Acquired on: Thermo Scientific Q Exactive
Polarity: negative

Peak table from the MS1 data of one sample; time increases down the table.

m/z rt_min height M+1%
514.672 11.09 2.0e5 45
116.031 11.10 2.1e5 -
119.947 11.10 1.6e5 -
526.166 11.11 1.6e5 -
116.031 11.12 2.5e5 10
123.963 11.12 2.1e5 -
140.963 11.12 1.4e5 -
525.664 11.14 3.4e5 -
116.111 11.14 2.6e5 -
124.051 11.14 2.2e5 -
141.070 11.14 1.4e5 -
265.044 11.14 1.0e5 -
180.143 11.17 1.5e5 -
262.069 11.17 2.9e5 -
327.063 11.17 1.9e5 -
116.032 11.20 3.0e5 -
124.050 11.20 1.3e5 -
123.963 11.20 2.2e5 -
179.989 11.20 1.5e5 9
140.963 11.20 1.5e5 -
93.034 11.21 1.3e5 -
116.110 11.22 1.6e5 -
123.964 11.23 2.2e5 -
140.964 11.23 1.3e5 -
116.033 11.23 2.9e5 -
502.166 11.23 1.2e5 -
180.145 11.24 1.4e5 9
123.989 11.24 9.9e4 -
119.050 11.24 1.5e5 -
501.664 11.25 2.4e5 -
525.158 11.25 1.5e5 -
513.664 11.25 2.0e5 44
225.015 11.29 3.5e5 9
124.984 11.29 1.4e5 -
116.111 11.30 3.3e5 -
235.953 11.30 2.0e5 -
208.934 11.30 1.0e5 -
116.030 11.30 1.7e5 -
524.656 11.32 2.5e5 -
180.143 11.32 1.3e5 -
124.050 11.33 2.1e5 -
183.004 11.33 1.5e5 -
141.072 11.34 1.3e5 -
222.015 11.36 1.0e5 -
116.112 11.37 4.0e5 -
116.031 11.37 4.3e5 -
123.962 11.37 2.7e5 -
116.032 11.41 4.1e5 -
123.964 11.41 2.6e5 -
140.964 11.41 1.5e5 -
116.113 11.41 3.2e5 -
210.999 11.41 1.8e5 -
141.071 11.41 1.3e5 -
116.033 11.42 2.3e5 -
116.032 11.47 3.9e5 -
116.111 11.47 5.0e5 -
124.051 11.47 3.2e5 -
141.070 11.47 1.7e5 -
116.031 11.49 5.0e5 -
123.962 11.49 3.2e5 -
140.962 11.49 1.7e5 -
418.000 11.50 1.3e5 -
127.001 11.52 1.2e5 -
156.990 11.53 7.4e5 -
141.071 11.53 1.7e5 -
116.031 11.53 4.3e5 -
123.962 11.53 2.8e5 -
217.003 11.56 7.8e5 8
124.052 11.56 4.4e5 -
223.020 11.57 1.4e5 -
198.074 11.57 7.3e5 8
116.110 11.57 4.5e5 -
263.068 11.57 1.1e5 -
352.121 11.58 2.7e5 11
290.102 11.58 1.4e5 -
92.975 11.58 2.6e5 -
258.083 11.58 2.5e5 17
485.633 11.59 1.4e5 33
283.028 11.59 1.4e5 -
101.024 11.59 2.8e5 -
140.963 11.59 1.7e5 -
124.050 11.60 3.6e5 -
116.031 11.61 7.3e5 6
123.963 11.61 5.6e5 -
199.055 11.61 1.2e5 -
145.025 11.61 1.5e5 -
384.087 11.61 1.2e5 -
322.069 11.61 1.0e5 -
115.040 11.62 4.8e5 -
116.035 11.62 2.0e5 -
94.972 11.62 1.0e5 -
116.111 11.62 8.2e5 6
141.069 11.62 1.2e5 -
196.061 11.63 4.2e5 12
119.035 11.63 2.1e5 -
158.020 11.63 1.2e5 -
146.046 11.64 8.2e5 6
144.030 11.64 3.0e5 -
196.072 11.64 2.3e5 10
350.109 11.64 2.3e5 -
266.019 11.64 2.0e5 -
199.969 11.64 3.7e5 -
106.981 11.64 2.9e5 -
92.034 11.64 2.2e5 -
148.007 11.64 1.6e5 -
126.019 11.64 1.4e5 -
485.085 11.64 1.4e5 -
111.020 11.65 2.9e5 -
356.113 11.65 1.2e5 -
143.071 11.65 1.2e5 -
357.109 11.65 1.7e5 -
362.106 11.66 6.8e5 13
462.058 11.66 2.5e5 17
261.028 11.66 2.1e5 -
112.040 11.66 1.5e5 -
106.981 11.66 4.3e5 -
173.093 11.66 2.3e5 -
105.019 11.66 1.9e5 -
183.974 11.66 1.2e5 -
251.017 11.67 5.2e5 -
279.094 11.67 1.7e5 -
108.029 11.67 1.5e5 -
206.010 11.68 4.9e5 -
221.066 11.68 3.8e5 -
624.065 11.68 3.1e5 -
341.113 11.68 1.9e5 -
499.051 11.68 7.4e5 13
125.004 11.68 5.3e5 -
80.965 11.68 1.3e5 -
217.102 11.68 1.0e5 -
81.953 11.69 2.6e5 -
874.094 11.69 1.2e5 35
374.036 11.69 1.2e5 -
115.040 11.69 4.2e5 9
106.981 11.69 3.4e5 -
117.069 11.69 3.4e5 -
250.026 11.69 2.2e5 -
150.023 11.69 1.9e5 -
749.080 11.69 1.7e5 32
259.039 11.69 1.0e5 -
126.048 11.69 9.8e4 -
136.051 11.70 1.2e5 -
81.045 11.70 1.1e5 -
423.174 11.71 1.4e5 -
118.078 11.71 1.2e5 -
136.051 11.72 2.3e5 -
309.109 11.72 1.6e5 -
521.033 11.73 1.7e5 -
83.025 11.75 6.2e5 -
122.976 11.75 3.8e5 -
136.051 11.75 3.5e5 -
134.894 11.75 2.8e5 -
167.013 11.75 1.8e5 -
212.059 11.75 1.4e5 -
309.087 11.75 1.4e5 -
123.962 11.76 5.7e5 -
184.995 11.76 1.5e5 -
418.000 11.76 1.2e5 -
122.976 11.77 4.1e5 -
116.032 11.77 8.8e5 15
208.985 11.77 4.8e5 -
184.996 11.78 1.9e5 -
220.949 11.78 1.7e5 -
121.972 11.78 1.2e5 -
185.158 11.79 2.1e5 -
144.030 11.79 1.0e5 -
181.966 11.80 2.9e5 -
221.157 11.80 2.8e5 -
292.061 11.80 2.7e5 13
378.140 11.80 1.6e5 -
92.928 11.80 1.6e5 -
301.152 11.80 1.6e5 -
227.067 11.81 2.5e5 13
160.842 11.81 1.3e5 -
162.839 11.81 1.1e5 -
94.925 11.81 1.0e5 -
146.966 11.82 8.0e5 -
116.031 11.82 5.9e5 -
91.031 11.82 2.4e5 -
248.194 11.82 1.3e5 -
136.051 11.83 7.5e5 -
244.974 11.83 9.8e4 -
73.029 11.83 4.2e5 -
173.056 11.83 2.5e5 -
116.032 11.84 5.1e5 -
116.112 11.84 5.0e5 -
74.999 11.84 2.0e5 -
518.101 11.84 1.2e5 24
116.111 11.86 4.5e5 -
247.944 11.86 1.2e5 -
92.062 11.86 1.2e5 -
245.217 11.86 1.1e5 -
115.076 11.87 2.4e5 -
171.066 11.87 1.5e5 -
167.021 11.87 1.2e5 -
122.976 11.87 5.3e5 -
117.038 11.87 3.1e5 -
122.045 11.87 2.6e5 -
184.994 11.88 4.5e5 -
135.971 11.88 2.5e5 -
138.019 11.89 4.0e5 -
74.999 11.89 2.6e5 -
306.040 11.89 4.5e5 -
73.020 11.91 2.8e5 -
117.038 11.91 4.2e5 -
221.155 11.91 3.8e5 -
200.020 11.91 2.6e5 -
92.006 11.91 1.9e5 8
74.003 11.91 1.0e5 -
220.945 11.92 2.7e5 -
182.971 11.92 1.3e5 -
244.971 11.92 1.3e5 -
92.063 11.92 2.1e5 -
74.044 11.92 1.2e5 -
221.159 11.93 4.0e5 -
245.221 11.93 2.1e5 -
148.051 11.95 3.4e5 -
83.025 11.95 4.5e5 -
73.029 11.96 4.1e5 -
221.155 11.96 3.6e5 -
153.059 11.97 1.0e5 -
92.006 11.97 2.8e5 6
117.038 11.98 5.7e5 -
128.035 11.98 5.7e5 -
124.991 11.98 1.5e5 -
83.025 12.00 4.3e5 -
131.044 12.00 4.2e5 -
134.047 12.00 3.7e5 -
247.943 12.00 1.5e5 -
73.029 12.01 4.0e5 -
73.020 12.02 3.6e5 -
259.076 12.02 1.5e5 -
366.150 12.03 2.4e5 -
74.043 12.03 1.7e5 -
123.091 12.03 1.2e5 -
128.035 12.03 5.6e5 -
92.006 12.03 3.7e5 -
105.003 12.03 1.0e5 -
166.995 12.04 1.2e5 -
153.059 12.04 1.3e5 -
117.033 12.04 1.1e5 -
74.999 12.05 5.6e5 -
73.029 12.05 4.5e5 -
72.993 12.05 3.2e5 6
245.217 12.05 2.9e5 -
248.193 12.05 1.6e5 -
118.081 12.05 1.2e5 -
333.043 12.05 1.0e5 -
134.047 12.05 4.0e5 -
129.055 12.05 2.3e5 -
117.038 12.06 7.0e5 -
73.020 12.06 4.4e5 -
223.020 12.06 1.0e5 -
218.042 12.08 1.6e5 -
219.046 12.08 2.2e5 -
128.071 12.08 2.1e5 -
350.109 12.09 5.7e5 -
87.027 12.09 3.5e5 -
307.049 12.09 1.2e5 -
287.090 12.09 1.0e5 -
225.054 12.10 3.2e5 -
247.047 12.10 2.6e5 -
223.157 12.10 2.2e5 -
245.164 12.10 1.4e5 -
215.033 12.10 3.5e5 -
307.040 12.10 3.4e5 14
407.136 12.10 1.0e5 -
244.971 12.11 2.4e5 -
223.154 12.11 1.7e5 -
244.918 12.11 9.9e4 -
306.048 12.11 6.9e5 -
73.029 12.11 5.1e5 4
148.051 12.11 4.9e5 -
118.083 12.11 1.0e5 -
220.945 12.12 4.5e5 -
134.047 12.12 3.9e5 -
160.842 12.12 2.3e5 -
162.839 12.12 2.2e5 -
217.029 12.12 1.1e5 -
164.836 12.12 1.1e5 -
241.012 12.12 1.4e5 -
221.158 12.13 6.5e5 -
74.999 12.13 5.9e5 -
247.032 12.13 3.7e5 -
153.059 12.13 1.4e5 -
244.022 12.13 1.0e5 -
179.056 12.13 6.2e5 13
128.035 12.13 5.9e5 -
105.989 12.13 5.1e5 -
115.076 12.13 2.6e5 -
87.009 12.13 1.7e5 -
327.046 12.13 1.7e5 -
187.097 12.13 1.5e5 -
169.070 12.13 1.3e5 -
114.056 12.14 2.5e5 -
221.161 12.14 2.3e5 -
304.061 12.15 1.6e5 -
211.072 12.15 1.1e5 -
242.087 12.15 1.0e5 -
118.081 12.15 1.4e5 -
369.153 12.15 1.1e5 -
186.080 12.16 1.8e5 -
307.093 12.16 1.2e5 -
117.038 12.16 8.0e5 -
73.020 12.16 4.8e5 -
76.039 12.16 2.5e5 -
94.038 12.16 2.0e5 -
118.082 12.16 1.6e5 -
253.086 12.16 1.3e5 -
122.045 12.17 6.1e5 -
83.025 12.17 4.3e5 -
191.019 12.17 1.8e5 -
148.051 12.17 6.2e5 -
134.047 12.17 4.4e5 -
378.149 12.17 3.5e5 -
100.030 12.18 7.6e5 -
104.034 12.18 4.7e5 -
231.081 12.18 4.5e5 -
74.003 12.18 2.2e5 -
117.999 12.18 1.6e5 -
166.997 12.18 1.3e5 -
220.948 12.19 6.8e5 -
92.006 12.19 4.0e5 -
222.944 12.19 2.1e5 -
247.947 12.19 1.9e5 -
102.046 12.19 1.5e5 -
105.004 12.19 1.3e5 -
242.052 12.19 1.2e5 -
128.035 12.19 5.7e5 -
87.027 12.19 3.5e5 -
232.077 12.19 1.4e5 -
133.014 12.19 1.1e5 -
143.107 12.20 3.0e5 -
92.062 12.20 2.7e5 -
221.161 12.20 2.2e5 -
309.132 12.20 1.1e5 -
105.989 12.21 5.0e5 -
117.019 12.21 2.7e5 -
74.003 12.21 2.3e5 -
89.024 12.21 6.6e5 -
125.052 12.21 1.0e5 -
148.051 12.22 5.7e5 -
119.976 12.22 6.2e5 -
223.056 12.22 6.0e5 -
165.040 12.22 2.7e5 -
182.066 12.22 2.6e5 -
156.027 12.22 1.5e5 -
131.044 12.23 6.3e5 -
73.020 12.23 5.2e5 -
120.057 12.23 1.8e5 -
327.088 12.23 1.5e5 -
113.024 12.23 1.2e5 -
249.068 12.23 9.9e4 -
165.019 12.23 7.3e5 9
247.101 12.23 6.2e5 -
565.228 12.23 1.9e5 -
373.163 12.23 1.6e5 -
110.045 12.23 1.1e5 -
183.069 12.24 7.0e5 -
135.030 12.24 3.1e5 11
143.023 12.24 2.8e5 -
131.035 12.24 2.2e5 -
103.022 12.24 2.0e5 -
153.059 12.24 1.6e5 -
223.154 12.24 1.4e5 -
327.100 12.25 5.2e5 -
115.040 12.25 4.6e5 -
131.090 12.25 3.5e5 -
76.039 12.25 2.6e5 -
123.005 12.25 1.4e5 -
219.037 12.25 1.2e5 -
316.170 12.25 1.1e5 -
134.047 12.25 4.2e5 -
239.077 12.25 2.5e5 -
431.180 12.25 1.8e5 -
222.941 12.25 1.6e5 -
152.046 12.25 1.2e5 -
73.029 12.26 4.9e5 -
92.006 12.26 3.7e5 -
267.079 12.27 2.7e5 -
135.048 12.27 2.4e5 -
393.141 12.27 1.3e5 -
89.024 12.27 6.2e5 -
134.047 12.27 4.0e5 -
220.950 12.27 3.9e5 -
92.062 12.27 3.6e5 -
245.220 12.27 3.5e5 -
183.060 12.27 2.3e5 -
223.056 12.28 5.7e5 -
148.051 12.28 5.4e5 -
245.216 12.28 2.9e5 -
74.043 12.28 2.0e5 -
123.091 12.28 1.3e5 -
89.015 12.28 1.0e5 -
159.030 12.29 8.2e5 -
131.044 12.29 5.7e5 -
250.076 12.29 3.9e5 -
131.035 12.29 2.4e5 -
248.197 12.29 1.8e5 -
117.033 12.29 1.4e5 -
